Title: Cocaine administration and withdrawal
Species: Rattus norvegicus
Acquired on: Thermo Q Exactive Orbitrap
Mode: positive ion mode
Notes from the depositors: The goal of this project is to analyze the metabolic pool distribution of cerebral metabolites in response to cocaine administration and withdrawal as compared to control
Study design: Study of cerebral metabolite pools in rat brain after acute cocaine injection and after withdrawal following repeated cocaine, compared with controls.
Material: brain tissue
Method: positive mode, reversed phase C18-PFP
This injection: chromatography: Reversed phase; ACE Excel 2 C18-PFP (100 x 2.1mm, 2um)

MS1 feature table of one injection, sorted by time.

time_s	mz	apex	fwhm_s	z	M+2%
77	360.2	6.5e4	2	1	-
77	981.3	3.7e4	3	-	-
77	478.2	7.8e4	2	1	-
77	977.1	4.5e4	2	-	-
77	349.1	3.3e4	5	-	-
77	221.1	1.4e5	2	-	-
77	391.1	1.4e5	2	1	-
77	139.1	1.1e5	4	-	-
77	282.0	5.5e4	2	-	-
77	358.3	5.0e4	3	1	-
77	177.2	4.1e4	3	-	-
78	279.3	9.1e4	7	-	-
78	138.5	5.5e4	2	-	-
78	409.3	3.5e4	2	-	-
78	386.1	3.4e4	3	-	-
78	208.2	7.4e4	2	-	-
78	161.4	6.6e4	3	-	-
78	376.2	4.8e4	2	1	-
78	448.3	4.7e4	3	-	-
78	269.2	4.2e4	3	-	-
78	284.5	3.2e4	1	-	-
79	192.4	3.9e4	2	-	-
79	148.1	5.9e4	5	-	-
79	576.4	3.4e4	2	-	-
80	181.1	6.2e4	11	-	-
80	193.2	6.7e4	2	-	-
80	189.4	6.2e4	2	-	-
80	157.2	5.9e4	2	-	-
80	385.1	4.2e4	2	-	-
80	433.9	3.7e4	3	1	24
80	329.4	3.5e4	2	-	-
80	476.8	3.2e4	2	1	-
80	330.0	1.2e5	2	1	-
80	261.9	8.1e4	2	-	-
80	113.2	5.9e4	2	-	-
80	240.2	5.6e4	2	-	-
80	749.5	5.0e4	3	-	-
80	433.1	3.6e4	2	-	-
80	305.0	3.2e4	2	-	-
81	363.2	3.7e4	5	-	-
81	366.9	1.2e5	1	1	-
81	421.2	6.2e4	2	1	24
81	424.6	4.4e4	2	-	-
82	326.1	1.2e5	2	1	-
82	206.2	8.4e4	2	-	-
82	400.0	5.3e4	2	-	-
82	205.2	5.1e4	2	-	-
82	203.1	3.2e4	3	-	-
82	278.1	7.9e4	2	-	-
82	425.1	6.6e4	5	1	-
82	344.0	6.3e4	2	-	-
82	201.2	4.8e4	12	-	-
83	361.2	1.4e5	2	1	-
83	255.4	1.1e5	2	1	-
83	387.0	1.1e5	2	-	-
83	103.2	5.4e4	42	-	-
83	510.1	5.1e4	2	1	18
83	319.3	3.8e4	2	-	-
83	440.0	1.4e5	2	1	-
83	408.0	4.0e4	2	-	-
83	482.5	4.0e4	2	-	-
83	232.1	3.8e4	2	-	-
84	280.2	1.4e5	2	1	-
84	383.1	9.7e4	2	1	-
84	293.7	8.5e4	2	-	-
84	439.7	6.8e4	4	-	-
84	101.2	4.2e4	3	-	-
84	353.2	4.1e4	2	-	-
84	353.9	3.9e4	3	-	-
84	141.2	3.8e4	8	-	-
84	483.5	3.7e4	2	-	-
84	324.5	3.7e4	2	-	-
84	236.1	3.6e4	2	-	-
84	189.1	3.3e4	2	-	-
84	258.1	6.7e4	2	-	-
84	180.2	6.3e4	7	-	-
84	322.3	6.1e4	3	-	-
84	402.0	5.6e4	2	-	-
84	218.1	4.8e4	2	-	-
84	226.2	4.0e4	2	-	-
84	247.1	3.6e4	2	-	-
84	311.0	5.8e4	2	-	-
84	150.2	4.1e4	6	-	-
84	485.8	3.5e4	3	-	-
84	333.1	3.4e4	4	-	-
84	287.2	3.1e4	4	-	-
85	364.7	1.1e5	1	-	-
85	357.1	1.1e5	2	1	-
85	305.2	5.3e4	4	-	-
85	230.2	4.7e4	2	-	-
85	195.0	4.5e4	5	-	-
85	444.0	3.4e4	2	-	-
85	259.1	9.5e4	2	-	-
85	346.2	7.9e4	2	1	-
85	221.1	4.3e4	4	-	-
85	307.9	4.2e4	2	-	-
85	194.3	4.1e4	6	-	-
85	95.7	3.4e4	3	-	-
86	260.2	5.8e4	2	-	-
86	288.9	5.5e4	4	-	-
